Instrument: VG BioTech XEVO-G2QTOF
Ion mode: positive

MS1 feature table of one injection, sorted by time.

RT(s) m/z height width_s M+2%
162 517.125 5.8e2 1 -
162 147.044 3.4e2 2 -
162 186.957 4.3e2 2 -
163 705.160 6.1e2 1 -
163 128.951 5.9e2 5 -
163 147.042 5.2e2 2 -
163 171.993 3.5e2 2 -
163 355.105 7.8e2 1 -
163 110.020 4.4e2 3 -
163 165.054 3.5e2 3 -
164 169.051 5.8e2 1 -
164 710.220 4.6e2 1 -
164 705.172 4.0e2 1 -
164 355.097 5.9e2 1 -
165 448.198 4.8e2 1 -
165 307.168 3.8e2 1 -
165 182.986 4.8e2 1 -
165 169.052 3.4e2 1 -
165 707.179 9.2e2 1 -
165 111.020 4.8e2 4 -
165 660.175 4.5e2 1 -
165 287.117 5.3e2 0 -
165 708.201 3.3e2 2 -
165 691.189 8.2e2 1 -
165 402.572 3.6e2 1 -
165 307.161 6.0e2 1 -
165 726.222 3.5e2 3 -
166 691.170 8.1e2 0 -
166 707.163 7.5e2 1 -
166 287.110 3.5e2 0 -
166 747.152 5.2e2 2 -
166 267.137 3.2e2 1 -
166 517.121 5.7e2 1 -
166 691.204 6.4e2 2 -
166 808.113 3.4e2 0 -
166 273.060 4.2e2 1 -
167 158.004 5.6e2 2 -
167 691.178 5.4e2 1 -
167 265.149 6.0e2 1 -
167 355.101 5.8e2 3 -
167 202.950 3.8e2 1 -
167 710.205 8.7e2 1 -
167 708.175 4.9e2 1 -
167 660.183 4.0e2 1 -
167 192.066 3.5e2 1 -
167 914.300 3.4e2 1 -
167 913.309 5.1e2 1 -
167 111.019 4.7e2 3 -
168 708.190 4.1e2 2 -
168 913.280 5.9e2 3 -
168 186.956 5.0e2 3 -
168 128.948 4.6e2 1 -
168 146.059 8.5e2 3 -
168 209.091 3.5e2 1 -
168 159.091 4.9e2 2 -
168 110.021 4.3e2 1 -
168 660.163 5.8e2 2 -
168 169.976 5.3e2 4 -
168 709.183 9.3e2 1 -
168 209.087 4.3e2 1 -
169 192.062 4.2e2 1 -
169 914.300 3.5e2 1 -
169 705.167 3.4e2 2 -
170 660.173 5.4e2 3 -
170 705.154 3.9e2 1 -
170 182.981 3.4e2 1 -
170 913.273 3.2e2 1 -
170 710.184 8.1e2 1 -
170 708.175 4.8e2 1 -
170 711.218 3.3e2 1 -
170 747.152 4.7e2 2 -
170 232.171 3.7e2 1 -
170 206.098 6.3e2 1 -
170 158.002 5.0e2 2 -
170 692.173 3.6e2 1 -
170 355.107 7.4e2 1 -
171 179.034 6.4e2 3 -
171 337.089 3.6e2 0 -
171 692.184 7.0e2 1 -
171 517.122 5.7e2 1 -
171 708.195 6.3e2 1 -
171 487.119 4.8e2 1 -
171 190.085 7.2e2 2 -
171 174.092 4.4e2 1 -
171 169.978 3.7e2 2 -
171 141.958 3.4e2 1 -
171 735.156 3.2e2 1 -
171 110.019 5.9e2 1 -
171 487.132 3.6e2 1 -
171 499.116 3.4e2 1 -
172 355.086 3.7e2 1 -
172 747.161 5.0e2 1 -
172 516.122 7.5e2 3 -
172 517.131 7.4e2 4 -
172 344.110 4.0e2 1 -
172 661.175 3.4e2 1 -
172 447.116 6.7e2 2 -
172 1417.391 3.7e2 1 -
172 747.170 3.3e2 1 -
172 660.157 4.3e2 1 -
173 142.086 5.0e2 1 -
173 177.054 8.5e2 1 -
173 177.057 7.3e2 1 -
173 517.139 6.9e2 2 -
173 705.178 6.5e2 1 -
173 705.151 6.2e2 1 -
173 711.204 6.2e2 2 -
173 131.049 4.0e2 2 -
173 692.176 7.8e2 1 -
173 487.122 7.0e2 3 -
174 188.068 6.7e2 1 -
174 708.170 5.0e2 1 -
174 295.061 8.1e2 2 -
174 355.107 4.8e2 1 -
174 248.127 3.2e2 3 -
174 447.107 4.9e2 1 -
174 487.113 4.6e2 1 -
174 708.196 9.0e2 2 -
174 130.066 3.6e2 3 -
174 447.123 3.3e2 1 -
174 182.985 3.9e2 4 -
174 128.951 5.6e2 2 -
175 711.215 4.0e2 1 -
175 295.063 6.1e2 1 -
175 186.960 3.9e2 2 -
175 188.070 3.7e2 1 -
175 177.055 5.9e2 1 -
175 693.204 4.1e2 1 -
175 487.130 3.9e2 1 -
175 710.224 7.1e2 1 -
175 629.169 4.3e2 0 -
175 660.169 4.2e2 2 -
175 158.004 4.8e2 2 -
175 692.204 4.7e2 1 -
175 141.961 4.1e2 1 -
176 628.147 9.3e2 1 -
176 163.043 5.1e2 1 -
176 169.976 4.4e2 1 -
176 774.231 4.0e2 2 -
176 487.123 4.2e2 2 -
176 705.157 4.3e2 3 -
176 692.178 3.3e2 2 -
176 158.002 6.1e2 1 -
176 171.992 3.9e2 1 -
176 466.105 5.4e2 2 -
177 517.137 4.4e2 1 -
177 295.058 3.8e2 1 -
177 692.190 5.8e2 1 -
177 182.984 4.1e2 1 -
177 707.176 8.2e2 2 -
177 169.979 4.2e2 3 -
177 710.208 6.4e2 1 -
177 295.062 3.7e2 1 -
177 186.956 4.3e2 6 -
178 691.192 7.2e2 2 -
178 128.948 3.4e2 1 -
178 179.031 3.4e2 1 -
178 202.952 3.3e2 1 -
178 708.187 4.0e2 1 -
178 337.089 4.6e2 1 -
178 110.020 5.2e2 7 -
178 141.959 4.3e2 2 -
178 660.168 3.4e2 1 -
179 353.090 8.0e2 1 -
179 181.048 4.5e2 2 -
179 370.090 3.4e2 1 -
179 169.977 4.8e2 4 -
179 130.966 6.6e2 6 -
179 354.094 3.4e2 2 -
179 613.176 6.7e2 1 -
179 135.045 3.3e2 1 -
179 353.085 6.3e2 3 -
179 128.946 3.5e2 1 -
179 517.137 3.5e2 0 -
179 179.034 3.3e2 3 -
179 705.155 3.2e2 1 -
179 691.181 4.8e2 1 -
180 595.164 5.6e2 2 -
180 707.182 5.0e2 3 -
180 517.130 3.5e2 1 -
180 595.172 5.2e2 1 -
180 182.986 3.2e2 2 -
181 710.206 4.6e2 3 -
181 595.162 4.1e2 1 -
181 613.171 3.8e2 1 -
181 154.987 3.3e2 1 -
181 186.956 4.6e2 3 -
181 627.168 4.2e2 1 -
181 515.116 4.6e2 1 -
181 130.157 4.6e2 2 -
181 517.137 3.2e2 1 -
182 128.950 4.6e2 3 -
182 149.074 7.8e2 3 -
182 171.993 3.6e2 1 -
182 169.981 3.5e2 2 -
182 347.130 3.9e2 2 -
182 130.005 3.3e2 1 -
182 261.127 4.4e2 1 -
182 691.186 3.7e2 1 -
183 111.020 4.1e2 1 -
